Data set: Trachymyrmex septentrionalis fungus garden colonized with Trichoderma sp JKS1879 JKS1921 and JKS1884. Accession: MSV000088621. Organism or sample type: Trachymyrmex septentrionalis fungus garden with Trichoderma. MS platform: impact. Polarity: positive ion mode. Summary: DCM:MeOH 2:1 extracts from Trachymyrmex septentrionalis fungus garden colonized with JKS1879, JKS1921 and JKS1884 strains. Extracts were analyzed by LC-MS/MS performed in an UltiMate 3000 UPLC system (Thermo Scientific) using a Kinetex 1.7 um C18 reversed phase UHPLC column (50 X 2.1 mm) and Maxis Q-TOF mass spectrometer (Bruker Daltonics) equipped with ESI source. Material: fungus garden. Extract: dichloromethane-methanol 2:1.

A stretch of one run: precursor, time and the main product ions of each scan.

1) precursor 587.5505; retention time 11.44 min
203.136 33
297.326 30
340.402 67
356.381 31
585.578 28
587.546 999

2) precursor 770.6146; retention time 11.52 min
184.075 65
236.149 397
402.243 97
456.365 164
474.379 999
475.385 162
476.385 69
512.361 68
514.367 206
640.477 676
641.488 207
642.484 73
734.584 97
736.611 726
737.616 344
738.628 85
750.594 78
752.611 526
753.609 301
754.609 147
768.623 69
770.616 121

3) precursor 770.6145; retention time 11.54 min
162.117 107
236.150 437
456.370 134
474.377 999
475.382 249
476.387 72
496.360 71
498.373 79
514.368 81
628.477 69
640.478 376
641.493 167
734.586 149
735.586 96
736.610 633
737.608 153
738.606 103
750.591 93
752.602 429
753.606 264
754.604 96
770.604 118

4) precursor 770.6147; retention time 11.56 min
236.149 492
260.146 141
332.172 104
402.250 101
456.368 215
457.378 114
474.379 999
475.383 294
476.386 96
496.364 97
514.372 278
640.477 828
641.484 387
734.600 104
736.608 617
737.614 297
738.617 149
750.601 122
751.588 126
752.603 756
753.602 257
770.613 163

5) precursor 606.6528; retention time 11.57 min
127.082 18
267.267 98
268.275 19
282.319 27
284.336 18
296.332 168
300.329 67
323.331 58
324.342 36
326.376 21
328.368 24
338.376 29
352.353 30
352.397 119
356.390 21
370.368 26
371.378 21
590.674 47
591.659 21
604.624 35
604.690 41
606.655 999

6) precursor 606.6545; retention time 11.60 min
97.109 22
248.104 22
249.146 22
267.268 150
268.268 24
282.288 22
282.319 52
284.332 39
296.330 98
300.323 74
323.327 36
324.331 54
338.382 21
340.395 23
352.391 82
353.387 25
356.385 52
590.612 23
590.657 65
591.662 30
604.663 53
606.655 999

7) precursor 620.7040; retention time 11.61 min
95.090 14
282.315 19
284.333 30
296.286 15
300.323 62
301.336 14
312.365 23
338.377 25
340.398 34
351.956 23
393.975 28
411.968 15
413.973 14
415.971 22
477.996 18
478.938 14
540.012 90
558.014 38
604.644 15
618.616 14
618.690 35
620.705 999

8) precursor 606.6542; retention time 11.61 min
111.123 26
267.265 113
268.277 45
270.317 29
282.317 64
284.291 28
284.330 28
296.323 59
297.343 18
300.320 27
301.329 23
323.328 68
324.342 30
328.356 21
337.367 18
340.394 37
352.394 74
353.403 21
356.389 36
591.676 19
604.639 56
606.654 999

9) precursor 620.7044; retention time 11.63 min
95.094 15
269.934 22
282.311 23
296.314 18
300.327 74
312.362 25
338.371 16
340.395 24
341.394 18
352.941 15
393.951 14
413.971 22
415.974 32
455.983 14
475.959 18
476.005 19
477.988 46
540.001 89
558.020 34
618.642 18
618.695 29
620.706 999

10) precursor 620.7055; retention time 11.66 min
95.091 24
226.920 15
267.268 20
282.316 14
289.941 23
300.326 61
331.955 24
351.963 16
373.968 18
393.968 18
393.997 14
415.962 16
456.989 19
457.977 24
475.997 38
477.986 62
496.004 14
540.003 88
558.017 40
604.663 17
618.697 21
620.706 999

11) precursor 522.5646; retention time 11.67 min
116.110 41
125.131 33
126.093 30
159.051 34
239.235 69
240.244 50
241.279 30
254.281 54
267.266 63
268.302 171
270.314 87
272.306 42
282.320 42
296.330 208
297.331 41
298.343 53
301.351 35
474.362 38
506.557 67
520.352 36
520.575 72
522.564 999

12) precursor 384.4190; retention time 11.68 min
198.222 130
226.249 63
241.288 61
254.288 713
255.286 430
256.298 393
257.303 120
272.294 999
273.297 216
282.313 82
368.437 52
381.427 74
382.440 488
384.423 190

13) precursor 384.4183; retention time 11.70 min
114.128 42
142.164 74
146.159 47
198.222 37
212.207 58
212.244 37
240.265 43
254.283 935
255.287 136
256.300 385
257.307 85
272.294 999
273.296 207
274.306 58
382.440 258
384.422 162

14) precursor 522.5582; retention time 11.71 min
114.127 231
123.051 283
192.108 314
239.240 557
240.240 342
254.287 291
256.301 430
267.260 378
268.297 999
270.316 506
280.303 303
296.335 915
297.334 326
310.361 231
328.356 227
352.374 259
354.369 334
356.381 247
439.849 342
463.254 235
506.566 649
520.578 991

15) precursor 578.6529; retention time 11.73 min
95.093 46
102.133 32
119.095 27
125.137 27
239.232 32
256.288 28
267.262 32
270.311 58
282.319 49
296.325 34
297.354 26
300.325 256
301.329 35
322.353 32
323.338 27
324.321 31
324.362 60
326.378 31
338.376 32
352.394 39
576.636 118
578.647 999

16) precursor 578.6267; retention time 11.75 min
202.141 30
208.138 29
239.236 44
268.311 50
270.316 139
284.336 63
295.293 37
296.333 76
300.322 207
312.364 47
324.321 28
324.361 36
325.377 39
326.376 48
327.383 43
328.373 44
342.335 39
344.995 31
540.645 34
562.623 31
576.647 139
578.630 999

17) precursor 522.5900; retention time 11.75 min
183.174 54
198.221 34
239.238 81
240.236 33
256.302 32
267.266 72
268.298 165
270.288 45
270.315 91
282.308 63
284.334 90
296.304 39
296.330 132
297.318 32
300.339 42
326.347 29
338.384 28
495.834 33
506.606 34
520.534 35
520.588 118
522.589 999

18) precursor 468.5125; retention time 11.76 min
110.101 64
114.125 53
183.119 56
200.208 54
235.114 63
254.285 59
270.282 56
272.303 79
280.298 96
300.326 230
301.337 68
322.294 65
340.407 85
352.396 97
366.419 64
466.531 999

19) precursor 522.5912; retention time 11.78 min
111.123 28
123.123 26
168.136 29
239.237 74
240.249 32
243.287 27
265.168 31
267.250 56
268.301 200
270.315 79
271.318 56
283.310 46
296.327 116
326.347 38
328.353 55
340.394 28
382.414 28
506.557 40
520.543 62
520.582 132
522.586 999

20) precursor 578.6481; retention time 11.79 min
239.241 250
240.214 180
268.288 214
270.310 290
271.322 241
284.322 261
295.296 268
296.333 445
298.309 306
300.327 999
301.332 378
312.286 214
324.360 466
326.376 234
327.375 358
338.378 437
385.432 241
560.581 196
562.638 207
575.411 221
576.582 196
576.646 657

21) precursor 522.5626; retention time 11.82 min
149.139 61
239.237 162
267.267 95
268.284 118
272.287 76
273.305 71
282.282 64
284.333 77
296.330 139
313.164 74
338.371 89
352.351 56
506.570 119
520.574 164
522.557 999

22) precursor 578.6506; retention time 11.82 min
269.302 141
270.317 311
276.169 112
284.327 303
296.340 221
298.300 124
300.323 999
324.350 168
326.376 370
340.387 208
352.383 145
427.469 118
549.800 114
558.576 139
575.389 122
576.654 486

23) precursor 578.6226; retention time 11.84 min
140.104 54
267.270 77
270.319 249
272.324 54
282.330 59
284.321 51
295.299 147
296.305 54
300.325 155
312.361 63
324.359 113
326.166 53
335.005 79
338.392 78
340.399 55
562.626 51
576.646 79
576.677 77
578.625 999

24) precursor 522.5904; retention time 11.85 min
202.222 72
237.235 75
239.218 90
240.242 70
244.265 139
268.256 80
268.301 172
270.312 74
283.313 75
303.083 72
340.345 70
520.586 88
522.593 999

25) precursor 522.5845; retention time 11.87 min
113.101 469
267.266 301
268.300 725
270.321 307
282.316 999
296.330 837
297.341 368
300.304 396
506.562 296
520.596 552

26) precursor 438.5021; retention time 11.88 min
98.068 56
186.227 118
233.149 65
243.305 67
270.317 69
284.323 124
352.407 58
384.413 76
420.477 68
438.499 999

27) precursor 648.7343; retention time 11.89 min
110.088 53
158.098 67
261.145 62
298.320 71
338.372 59
340.390 138
359.327 60
548.629 61
646.693 52
646.723 61
646.753 69
648.736 999

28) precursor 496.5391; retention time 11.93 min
171.192 38
178.139 34
282.314 91
284.327 50
296.329 101
300.325 999
301.332 160
303.336 32
314.329 41
324.323 78
325.335 45
328.351 35
366.401 32
370.380 37
441.224 37
493.555 38
494.566 374

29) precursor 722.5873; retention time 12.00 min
120.970 358
144.105 161
162.118 132
164.008 301
200.137 153
208.182 140
236.151 387
442.358 188
460.360 999
461.365 414
480.377 130
495.260 132
498.372 404
499.389 195
561.486 146
580.532 138
583.473 147
599.506 180
621.482 394
622.486 448
719.450 182
720.455 191

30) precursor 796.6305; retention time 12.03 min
144.111 89
184.080 96
218.139 199
236.152 531
484.402 113
494.359 104
497.353 124
500.393 100
502.408 999
503.415 208
512.354 196
513.346 130
667.543 124
668.509 291
669.502 92
762.564 108
762.619 570
763.622 159
764.636 121
778.612 216
779.616 207
780.646 175
